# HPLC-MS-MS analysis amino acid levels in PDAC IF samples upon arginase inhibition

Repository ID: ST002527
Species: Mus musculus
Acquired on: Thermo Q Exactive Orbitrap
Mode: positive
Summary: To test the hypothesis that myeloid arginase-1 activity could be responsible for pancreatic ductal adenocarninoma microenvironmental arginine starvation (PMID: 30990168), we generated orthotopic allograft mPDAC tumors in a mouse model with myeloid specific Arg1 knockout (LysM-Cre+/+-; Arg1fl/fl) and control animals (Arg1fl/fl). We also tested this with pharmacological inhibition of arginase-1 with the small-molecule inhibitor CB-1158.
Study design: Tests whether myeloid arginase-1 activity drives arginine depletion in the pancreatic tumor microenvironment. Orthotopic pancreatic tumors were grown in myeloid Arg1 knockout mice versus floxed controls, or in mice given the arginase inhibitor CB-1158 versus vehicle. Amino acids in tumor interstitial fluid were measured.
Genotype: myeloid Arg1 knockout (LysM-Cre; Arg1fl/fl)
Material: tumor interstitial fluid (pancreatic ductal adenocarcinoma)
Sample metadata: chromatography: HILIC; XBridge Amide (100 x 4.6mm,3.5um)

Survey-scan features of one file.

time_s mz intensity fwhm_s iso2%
325 424.3413 8.1e6 6 -
325 409.1952 5.7e6 9 2
325 428.3728 4.7e6 6 4
325 230.2475 3.9e6 6 -
325 448.3411 3.0e6 6 -
325 256.2996 1.9e6 6 -
325 463.1251 1.8e6 9 12
325 370.2582 1.6e6 6 -
325 483.2222 1.3e6 10 -
325 447.1511 1.1e6 10 8
328 398.3255 4.1e6 7 -
328 230.1150 2.8e6 10 8
328 195.1224 2.6e6 7 -
328 300.2012 2.0e6 7 -
328 256.1751 1.8e6 8 -
328 239.1485 1.8e6 8 -
328 321.1303 1.8e6 7 6
328 365.1564 1.6e6 8 5
328 344.2272 1.6e6 7 -
328 388.2525 1.3e6 9 -
328 409.1826 1.2e6 7 6
328 453.2085 1.1e6 7 -
329 123.0551 9.6e7 6 -
329 83.0603 1.6e7 14 -
329 214.1411 7.2e6 8 -
329 277.1044 2.9e6 8 6
329 233.0782 2.3e6 7 7
329 396.3099 1.4e6 8 -
329 233.2008 1.1e6 8 -
330 217.1043 1.5e6 7 -
332 285.2280 2.1e7 10 1
332 227.1751 1.3e7 11 1
332 265.1310 5.2e6 10 6
332 249.1570 4.4e6 10 -
333 124.0584 8.1e6 10 -
333 372.3100 5.0e6 10 3
333 64.0159 1.6e6 27 -
335 81.0447 3.8e6 11 -
335 189.0521 1.3e6 11 8
338 370.2944 2.8e6 10 -
338 132.1018 1.9e6 42 -
338 480.3440 1.2e6 10 -
339 362.2407 1.6e6 14 2
339 136.9400 1.4e6 17 -
340 398.3118 2.1e6 13 2
340 340.2588 2.0e6 10 -
340 378.2146 1.3e6 13 8
342 83.0603 1.3e7 9 -
342 368.2788 1.4e6 10 -
349 83.0603 1.3e7 6 -
349 344.2789 1.8e6 10 2
351 438.2972 2.8e6 10 3
351 212.1180 1.2e6 13 -
352 83.0603 1.4e7 6 -
352 95.0603 1.2e6 46 -
353 496.3390 1.2e8 10 3
356 482.3599 4.2e6 9 4
356 494.3237 3.4e6 10 -
356 301.2845 1.9e6 9 -
356 482.3238 1.3e6 9 5
358 491.2988 7.5e6 13 6
359 453.3429 9.2e6 12 4
359 470.3694 1.8e6 10 5
359 468.3078 1.7e6 7 3
361 130.1589 7.2e6 9 -
361 454.2923 1.9e6 9 4
361 158.1650 1.8e6 36 -
362 475.3248 1.7e7 12 4
363 316.2476 2.4e6 7 2
363 79.9896 2.0e6 46 -
363 136.9401 1.9e6 23 -
363 105.0422 1.3e6 22 -
365 228.1744 3.3e6 9 13
366 192.1593 1.5e6 12 -
368 227.2227 1.8e7 17 1
368 81.0447 3.8e6 28 -
368 158.1650 2.9e6 13 -
368 314.2321 2.8e6 7 -
368 235.2729 1.5e6 16 -
372 153.0657 1.7e6 11 -
374 208.1541 4.0e6 10 -
374 310.2007 3.8e6 7 1
374 331.1510 1.3e6 7 -
375 288.2165 5.7e6 7 1
376 479.8061 9.9e5 8 -
379 467.1795 1.3e8 7 3
379 484.2061 3.0e7 7 3
379 387.2135 1.8e7 4 -
379 489.1615 1.5e7 9 4
379 64.0159 2.6e6 32 -
379 409.1958 2.1e6 6 -
379 473.2635 1.8e6 6 -
379 192.1592 1.1e6 6 -
379 415.2108 1.1e6 4 -
381 286.2009 1.6e6 7 -
384 136.9400 2.6e6 7 -
384 132.1018 1.9e6 45 -
385 123.0552 2.6e6 15 -
385 146.1650 2.0e6 6 -
385 187.1438 1.6e6 10 -
385 120.9661 1.3e6 14 -
386 171.1489 1.5e8 10 -
386 83.0603 9.0e6 34 -
386 105.0422 1.7e6 13 -
386 154.1225 1.1e6 10 -
388 61.0398 3.3e6 4 -
388 79.9896 2.8e6 30 -
388 434.3116 2.3e6 4 -
389 215.2227 5.6e7 14 1
389 235.2728 2.7e6 28 -
389 202.1799 1.3e6 18 -
390 223.2729 6.4e6 27 1
390 146.1650 4.8e6 10 -
392 228.2259 6.6e6 30 -
392 64.0159 3.3e6 18 -
392 81.0447 2.1e6 31 -
392 102.0661 1.9e6 11 -
393 61.0398 9.5e6 7 -
393 260.1854 4.8e6 9 -
396 227.2226 5.0e7 30 -
396 247.1662 2.1e6 34 -
400 123.0551 2.0e6 7 -
400 112.8956 1.3e6 30 -
403 146.1650 2.4e6 7 -
405 178.1336 7.0e6 7 -
405 79.9896 2.6e6 16 -
405 105.0422 1.8e6 10 -
406 136.9402 3.4e6 16 15
406 64.0159 2.8e6 9 -
408 268.1036 4.2e6 10 -
408 138.0427 1.4e6 4 -
408 104.9922 1.3e6 13 -
408 174.1486 1.3e6 11 -
409 158.1650 6.8e6 30 -
409 203.2227 6.0e6 11 -
409 146.1649 3.3e6 7 -
410 175.0013 3.3e7 8 7
410 159.0274 1.3e7 10 1
410 152.0218 3.0e6 7 6
410 120.9661 2.0e6 17 6
410 311.0394 1.7e6 10 9
410 196.9833 1.7e6 8 7
410 212.9572 1.4e6 8 10
410 295.0655 1.3e6 8 -
410 200.0539 1.1e6 8 -
412 137.0456 2.0e8 11 1
412 172.1190 8.6e6 7 -
412 138.0427 2.9e6 9 -
412 136.0482 2.2e6 7 3
412 154.0720 1.9e6 10 -
413 246.1695 2.3e7 9 1
413 114.0660 2.3e7 9 -
413 200.1389 4.0e6 9 -
413 227.1247 1.5e6 6 -
415 195.0985 1.1e7 7 3
415 142.0859 4.3e6 7 -
415 250.1042 4.0e6 6 -
415 302.1954 1.4e6 7 -
416 273.0838 4.9e6 11 -
416 210.1332 1.5e6 9 9
416 240.1014 1.2e6 7 -
418 83.0602 6.1e6 23 -
418 136.1121 2.0e6 9 -
419 150.1122 5.4e6 17 -
425 158.1537 2.6e6 11 -
428 232.1538 4.3e7 13 1
430 186.1122 2.7e6 11 -
431 134.0269 2.2e7 6 4
431 138.0339 1.0e6 6 -
432 137.0456 1.2e8 7 -
432 269.0876 7.2e7 7 1
432 166.0859 2.4e7 4 -
432 160.1329 7.9e6 9 -
432 199.1802 3.7e6 13 -
432 276.1800 1.8e6 9 -
432 138.0427 1.7e6 7 -
432 64.0159 1.4e6 6 -
432 204.0686 1.1e6 9 6
434 327.1403 4.9e7 5 1
434 185.1645 2.9e7 10 -
434 307.0432 2.4e7 11 7
434 291.0694 5.9e6 8 1
434 473.1768 3.6e6 5 4
434 444.1931 1.2e6 5 -
435 205.0968 4.2e7 10 1
435 188.0702 1.2e7 10 -
435 247.1661 1.5e6 28 -
435 123.0551 1.2e6 13 -
435 117.1133 1.0e6 15 -
437 176.1131 1.1e8 10 -
437 166.0859 7.2e7 9 -
437 129.1045 1.7e7 9 -
437 120.0806 9.8e6 10 -
437 175.1099 8.2e6 10 -
438 86.0963 8.3e6 4 -
438 220.1175 3.3e6 10 -
438 128.1011 1.2e6 10 -
438 132.0958 1.0e6 10 -
438 121.0840 1.0e6 10 -
440 64.0159 2.5e6 13 -
440 79.9896 1.6e6 9 -
440 105.0422 1.4e6 10 -
440 96.9217 1.0e6 34 -
441 132.1017 2.2e8 16 -
441 86.0963 1.3e7 13 -
441 138.1156 5.6e6 18 -
441 197.1757 3.9e6 17 -
441 209.0916 2.8e6 10 -
442 173.1282 2.0e6 13 -
442 374.1928 1.7e6 10 -
442 381.2100 9.9e5 14 -
444 243.0988 2.1e7 14 1
444 265.0807 5.0e6 14 -
444 281.0545 4.2e6 16 -
444 118.0861 1.2e6 125 -
444 135.0026 1.1e6 23 -
444 287.0625 9.8e5 14 -
445 303.0363 1.3e6 17 7
445 122.0810 1.1e6 47 -
445 116.0705 1.0e6 59 -
446 218.1383 8.4e7 8 1
446 83.0603 5.8e6 18 -
446 202.1183 2.2e6 8 -
446 302.1452 1.9e6 10 -
448 227.2226 2.7e7 27 1
448 158.1649 7.9e6 20 -
448 244.0924 6.6e6 9 -
448 282.0481 3.5e6 9 8
448 112.0504 2.1e6 10 -
448 266.0743 1.7e6 9 -
448 112.8956 1.2e6 24 -
448 123.0551 1.1e6 52 -
449 139.1188 1.4e8 20 -
449 92.1101 8.1e6 20 -
449 146.1649 2.6e6 20 -
449 134.1173 2.4e6 13 -
449 81.0446 1.3e6 140 -
451 215.2227 1.6e7 23 1
451 133.1051 7.4e6 10 -
451 203.2227 6.6e6 15 -
451 223.2728 2.0e6 23 -
452 139.0502 3.7e6 10 -
455 262.1645 2.7e6 8 -
455 79.9896 2.4e6 31 -
455 105.0422 2.2e6 29 -
455 130.0862 2.0e6 14 -
456 64.0159 4.0e6 14 -
456 284.0983 2.4e6 11 -
456 136.9400 1.9e6 20 -
456 104.9921 1.2e6 21 -
456 158.1172 1.1e6 10 -
458 138.0484 7.2e6 10 -
458 133.0316 5.8e6 10 4
458 120.9660 1.4e6 21 -
458 216.0095 1.3e6 10 -
458 200.0357 1.1e6 10 -
459 156.0717 6.9e7 10 -
459 150.0581 4.7e7 10 4
459 144.1017 4.5e6 6 -
459 155.0685 3.0e6 10 -
459 158.0676 2.8e6 10 -
459 109.0633 1.2e6 11 -
461 118.0861 4.4e8 11 -
461 156.0420 6.4e7 10 8
461 176.1390 6.4e7 13 -
461 119.0894 2.2e7 11 1
461 257.1468 9.2e6 7 -
461 273.1206 6.3e6 7 7
461 344.3010 2.0e6 9 -
461 332.3011 1.5e6 8 -
462 140.0680 4.4e7 10 -
462 235.1648 9.3e6 7 -
462 122.0972 1.1e6 14 -
464 118.0826 2.3e6 6 -
465 104.1069 7.3e7 4 -
465 83.0603 4.9e6 7 -
465 321.2012 4.5e6 8 -
466 221.1856 4.6e7 8 -
466 226.1045 7.1e6 10 -
466 242.0785 7.1e6 8 7
468 204.1227 1.8e8 11 1
468 72.0807 2.3e6 4 -
469 192.1081 3.7e7 10 -
469 64.0159 3.0e6 11 -
469 191.1047 2.2e6 10 -
469 243.1830 1.9e6 6 29
469 165.0544 1.7e6 10 -
469 307.2220 1.6e6 7 -
469 136.0755 1.6e6 10 -
470 104.1068 2.4e8 14 -
470 182.0809 2.2e7 10 -
470 105.1101 1.3e7 4 -
470 83.0603 5.5e6 6 -
470 128.0175 4.4e6 4 -
470 148.0966 3.1e6 8 -
470 248.1488 3.0e6 10 -
470 174.0846 2.6e6 10 -
470 145.0993 2.0e6 10 -
470 185.9594 2.0e6 7 -
470 169.9856 1.0e6 6 -
470 201.9334 1.0e6 7 -
472 126.0217 2.0e8 4 -
472 317.1223 1.3e6 9 -
473 124.1000 3.8e7 11 -
473 148.0036 9.9e6 17 3
473 163.9775 9.0e6 17 4
473 72.0807 6.5e6 7 -
473 243.1004 4.8e6 9 4
473 138.0548 4.1e6 9 -
473 77.0911 3.2e6 11 -
473 249.1143 2.3e6 9 -
473 123.0965 1.3e6 11 -
473 108.0111 1.2e6 4 -
475 132.1016 9.5e6 17 -
475 139.1188 7.2e6 6 -
475 398.0321 1.8e6 14 16
475 414.0061 1.4e6 14 20
475 493.1293 1.4e6 7 -
478 167.0482 2.2e7 11 4
478 72.0807 4.1e6 7 -
478 393.0768 2.4e6 11 11
479 126.0217 5.3e8 11 4
479 251.0362 4.4e7 11 8
479 143.0483 3.1e7 13 4
479 376.0503 1.5e7 11 10
479 127.0249 1.2e7 13 -
479 104.0707 4.8e6 11 -
479 70.0651 3.5e6 4 -
479 127.0211 3.3e6 13 -
479 130.0859 3.2e6 5 -
479 108.0112 2.0e6 7 -
479 127.0187 1.5e6 13 -
482 241.0847 5.7e6 8 4
482 247.0986 1.9e6 8 -
482 116.0659 1.7e6 7 -
482 491.1133 1.2e6 8 -
483 83.0603 5.2e6 9 -
485 116.0704 2.5e8 11 -
485 122.0842 1.0e8 11 -
485 117.0738 1.4e7 11 -
485 70.0651 9.1e6 11 -
485 130.0860 5.6e6 9 -
485 121.0809 3.4e6 11 -
485 104.1034 1.4e6 23 -
486 247.0573 2.9e6 10 -
486 75.0755 2.9e6 13 -
486 104.1105 1.2e6 17 -
488 355.1095 1.1e6 10 8
490 104.1068 2.0e8 19 -
490 230.0954 5.2e7 13 4
490 268.0513 2.9e7 11 9
490 215.2227 5.1e6 14 -
490 186.1056 2.0e6 13 -
490 203.2227 1.0e6 13 -
492 252.0773 1.6e7 10 4
492 90.0549 1.2e6 106 -
492 459.1833 1.2e6 9 7
496 158.1650 3.7e6 16 -
496 122.0813 2.6e6 17 -
496 189.1230 1.7e6 10 -
496 282.1191 1.3e6 11 -
498 166.0859 5.7e6 7 -
498 342.0722 4.3e6 7 3
498 160.0967 1.4e6 9 -
499 320.0904 1.8e7 9 4
499 358.0461 7.0e6 9 9
499 90.0549 4.9e6 7 -
499 64.0159 2.2e6 18 -
499 79.9896 1.4e6 23 -
500 104.1069 8.1e7 6 -
500 241.1542 6.6e6 13 1
500 175.1074 3.0e6 13 -
500 229.1543 2.2e6 14 -
500 213.0632 1.5e6 7 -
502 132.0766 4.8e7 4 -
502 163.1154 2.1e7 4 -
502 132.1014 6.8e6 28 -
502 310.1126 2.0e6 10 -
502 146.0810 2.0e6 17 -
502 247.1662 1.0e6 17 -
503 162.1180 2.3e6 16 -
504 132.0658 7.7e6 13 -
506 227.2226 1.3e7 28 -
506 110.0269 1.2e7 10 4
506 83.0603 5.9e6 20 -
506 163.1095 1.8e6 16 -
507 162.1121 5.1e8 14 -
507 132.0668 1.0e7 9 2
507 133.0736 4.4e6 6 -
507 200.0679 3.9e6 11 6
507 184.0941 3.9e6 10 -
507 64.0159 2.0e6 20 -
509 323.2168 4.4e6 10 -
509 91.0582 2.3e6 13 6
509 265.2116 1.2e6 9 -
509 123.0551 1.1e6 64 -
509 285.1273 9.9e5 9 -
510 90.0549 7.7e7 10 -
510 170.0323 1.2e7 11 6
510 154.0585 1.1e7 11 -
